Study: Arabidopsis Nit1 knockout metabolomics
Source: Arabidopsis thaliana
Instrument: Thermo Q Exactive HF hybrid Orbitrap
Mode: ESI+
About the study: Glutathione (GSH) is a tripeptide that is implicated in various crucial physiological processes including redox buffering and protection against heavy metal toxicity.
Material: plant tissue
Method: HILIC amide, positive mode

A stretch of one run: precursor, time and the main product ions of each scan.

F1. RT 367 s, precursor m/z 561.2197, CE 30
LARGE, over 40%: [60.056]

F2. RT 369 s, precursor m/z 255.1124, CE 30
LARGE, over 40%: [60.056]
SMALL, up to 10%: [124.039]

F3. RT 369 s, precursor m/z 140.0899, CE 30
LARGE, over 40%: [140.090]
SMALL, up to 10%: [97.084 113.079]

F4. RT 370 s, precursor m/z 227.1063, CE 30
LARGE, over 40%: [196.064]

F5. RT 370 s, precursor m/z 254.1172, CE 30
LARGE, over 40%: [59.061]

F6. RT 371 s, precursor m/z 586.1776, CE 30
LARGE, over 40%: [196.064]
SMALL, up to 10%: [391.120]

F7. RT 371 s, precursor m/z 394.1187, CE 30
LARGE, over 40%: [196.064 197.067 198.059 199.063]

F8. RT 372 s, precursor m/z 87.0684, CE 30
LARGE, over 40%: [52.960 53.996 55.029 59.961 70.065 72.880 77.988 78.066 79.872 83.044]

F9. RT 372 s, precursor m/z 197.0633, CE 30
LARGE, over 40%: [197.067]
SMALL, up to 10%: [71.069 100.076 101.079 108.012 115.095 153.041]

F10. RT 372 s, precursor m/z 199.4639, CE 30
LARGE, over 40%: [101.079 115.095]
MEDIUM, 10 to 40%: [100.076 155.037]
SMALL, up to 10%: [71.069 110.007]

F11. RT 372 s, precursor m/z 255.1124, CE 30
LARGE, over 40%: [60.056]
SMALL, up to 10%: [59.061]

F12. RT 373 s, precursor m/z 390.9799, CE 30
LARGE, over 40%: [196.064]

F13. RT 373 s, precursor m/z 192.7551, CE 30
LARGE, over 40%: [70.883 105.070 161.060 176.119]

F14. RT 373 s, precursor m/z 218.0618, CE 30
LARGE, over 40%: [104.136 114.092 143.939]

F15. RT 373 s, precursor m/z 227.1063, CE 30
LARGE, over 40%: [196.064]

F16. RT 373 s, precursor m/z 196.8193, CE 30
LARGE, over 40%: [101.079 115.095]
MEDIUM, 10 to 40%: [100.076 153.041]
SMALL, up to 10%: [108.011]

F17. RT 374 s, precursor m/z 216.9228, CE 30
LARGE, over 40%: [96.053 142.996 143.999 161.026]
MEDIUM, 10 to 40%: [95.050 160.023]
SMALL, up to 10%: [58.074 76.907 118.876 121.029]

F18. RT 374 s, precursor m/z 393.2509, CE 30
LARGE, over 40%: [196.064 198.059]
MEDIUM, 10 to 40%: [197.067]

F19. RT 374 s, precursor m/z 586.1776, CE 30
LARGE, over 40%: [196.064]
SMALL, up to 10%: [391.121]

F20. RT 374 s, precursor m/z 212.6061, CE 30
LARGE, over 40%: [196.064]
SMALL, up to 10%: [111.198 147.196 151.333]

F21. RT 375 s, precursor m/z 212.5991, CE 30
LARGE, over 40%: [196.064]
SMALL, up to 10%: [55.927 58.028 198.890]

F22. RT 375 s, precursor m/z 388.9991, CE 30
LARGE, over 40%: [194.155]
MEDIUM, 10 to 40%: [72.000 161.817 196.065 217.230 217.252 346.430]
SMALL, up to 10%: [119.122]

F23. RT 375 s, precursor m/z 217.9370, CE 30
LARGE, over 40%: [114.092 135.821]

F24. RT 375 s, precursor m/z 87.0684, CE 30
LARGE, over 40%: [53.044 80.088]

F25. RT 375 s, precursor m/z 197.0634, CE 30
LARGE, over 40%: [197.067]
SMALL, up to 10%: [100.076 101.079 115.095 153.041]

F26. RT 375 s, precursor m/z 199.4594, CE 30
LARGE, over 40%: [101.079 115.095]
MEDIUM, 10 to 40%: [100.076 155.037]
SMALL, up to 10%: [71.069 110.007 154.033]

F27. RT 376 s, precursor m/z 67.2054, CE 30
LARGE, over 40%: [50.172 54.455]

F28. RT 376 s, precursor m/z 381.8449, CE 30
LARGE, over 40%: [213.811]
MEDIUM, 10 to 40%: [52.926 81.918 145.076 220.121 304.216 321.390 331.685]

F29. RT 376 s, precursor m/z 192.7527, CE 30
LARGE, over 40%: [161.060]
MEDIUM, 10 to 40%: [57.021 62.908 133.064 134.841 188.882]

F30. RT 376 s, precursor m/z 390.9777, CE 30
LARGE, over 40%: [196.064]

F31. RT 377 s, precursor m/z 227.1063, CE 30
LARGE, over 40%: [196.064]

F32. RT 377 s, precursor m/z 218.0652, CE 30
LARGE, over 40%: [114.091]

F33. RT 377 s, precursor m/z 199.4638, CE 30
LARGE, over 40%: [101.079 115.095]
MEDIUM, 10 to 40%: [100.076 155.037]
SMALL, up to 10%: [71.068 110.007]

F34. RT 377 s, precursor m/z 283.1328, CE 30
LARGE, over 40%: [88.076 196.064]

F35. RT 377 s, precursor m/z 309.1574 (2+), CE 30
LARGE, over 40%: [173.052 202.589 225.076 275.092 279.621 309.157]
MEDIUM, 10 to 40%: [147.047 151.039 280.122]
SMALL, up to 10%: [114.092 129.026 173.555 180.576 181.050 203.090 250.085 334.167]

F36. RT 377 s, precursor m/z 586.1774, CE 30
LARGE, over 40%: [196.064]
SMALL, up to 10%: [391.121]

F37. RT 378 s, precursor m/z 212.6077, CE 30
LARGE, over 40%: [196.064]
SMALL, up to 10%: [51.311 53.471 74.270 95.001 116.396 128.345]

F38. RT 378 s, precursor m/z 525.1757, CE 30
LARGE, over 40%: [150.055 168.066]
SMALL, up to 10%: [330.119]

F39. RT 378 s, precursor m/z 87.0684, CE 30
LARGE, over 40%: [59.069 67.353 70.065]

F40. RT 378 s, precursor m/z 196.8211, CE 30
LARGE, over 40%: [100.076 101.079 115.095]
MEDIUM, 10 to 40%: [153.041]

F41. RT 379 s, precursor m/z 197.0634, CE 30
LARGE, over 40%: [197.067]
SMALL, up to 10%: [100.076 101.079 115.095 153.041]

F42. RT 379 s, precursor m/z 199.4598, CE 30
LARGE, over 40%: [101.079 115.095]
MEDIUM, 10 to 40%: [100.076 155.037]
SMALL, up to 10%: [71.068]

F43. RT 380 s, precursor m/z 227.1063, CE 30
LARGE, over 40%: [196.064]

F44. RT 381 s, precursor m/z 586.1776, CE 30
LARGE, over 40%: [196.064]
SMALL, up to 10%: [391.120]

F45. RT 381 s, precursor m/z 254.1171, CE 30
LARGE, over 40%: [59.061]

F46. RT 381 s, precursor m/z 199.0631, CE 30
LARGE, over 40%: [199.063]
SMALL, up to 10%: [100.076 101.079 115.095 155.036]

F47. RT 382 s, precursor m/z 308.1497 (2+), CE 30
LARGE, over 40%: [278.613 308.149]
MEDIUM, 10 to 40%: [279.114]
SMALL, up to 10%: [104.107 233.062 240.586 249.076]

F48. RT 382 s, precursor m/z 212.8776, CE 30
LARGE, over 40%: [196.064]
SMALL, up to 10%: [56.747 64.739 70.065 71.989 117.769 130.229]

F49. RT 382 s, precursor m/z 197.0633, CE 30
LARGE, over 40%: [197.067]
SMALL, up to 10%: [100.076 101.079 115.095 152.038 153.041]

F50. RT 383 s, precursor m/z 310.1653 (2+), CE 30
LARGE, over 40%: [251.092 310.165]
MEDIUM, 10 to 40%: [59.073 114.565 126.068 332.126]
SMALL, up to 10%: [58.066 92.552 144.102 207.066 225.076 229.131 252.095 280.122 333.129]

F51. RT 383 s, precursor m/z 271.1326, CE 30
LARGE, over 40%: [76.076 196.064]
MEDIUM, 10 to 40%: [58.065]

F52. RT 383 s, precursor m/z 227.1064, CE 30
LARGE, over 40%: [196.064]

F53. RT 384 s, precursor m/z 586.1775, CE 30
LARGE, over 40%: [196.064]
SMALL, up to 10%: [391.120]

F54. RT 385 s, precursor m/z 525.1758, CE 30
LARGE, over 40%: [150.055 168.066]
SMALL, up to 10%: [330.118]

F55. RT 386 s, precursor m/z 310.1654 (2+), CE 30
LARGE, over 40%: [251.092 310.165 332.126]
MEDIUM, 10 to 40%: [59.073 114.565 126.068]
SMALL, up to 10%: [58.066 92.552 144.102 170.058 185.142 229.131 252.095 280.123 333.129]

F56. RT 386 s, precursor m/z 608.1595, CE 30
LARGE, over 40%: [218.046]
SMALL, up to 10%: [413.103]

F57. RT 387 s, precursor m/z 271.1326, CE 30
LARGE, over 40%: [76.076 196.064]
MEDIUM, 10 to 40%: [58.066]

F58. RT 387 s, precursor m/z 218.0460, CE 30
LARGE, over 40%: [218.046]
SMALL, up to 10%: [114.092]

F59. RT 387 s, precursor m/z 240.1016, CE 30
LARGE, over 40%: [196.064]
MEDIUM, 10 to 40%: [240.103]
SMALL, up to 10%: [213.702]

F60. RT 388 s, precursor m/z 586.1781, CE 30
LARGE, over 40%: [196.064]
SMALL, up to 10%: [391.119]

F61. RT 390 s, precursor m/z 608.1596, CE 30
LARGE, over 40%: [218.046]
SMALL, up to 10%: [413.103]

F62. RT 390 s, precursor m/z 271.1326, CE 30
LARGE, over 40%: [76.076 196.064]
MEDIUM, 10 to 40%: [58.065]

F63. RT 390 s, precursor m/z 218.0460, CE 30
LARGE, over 40%: [218.046]
SMALL, up to 10%: [114.092]
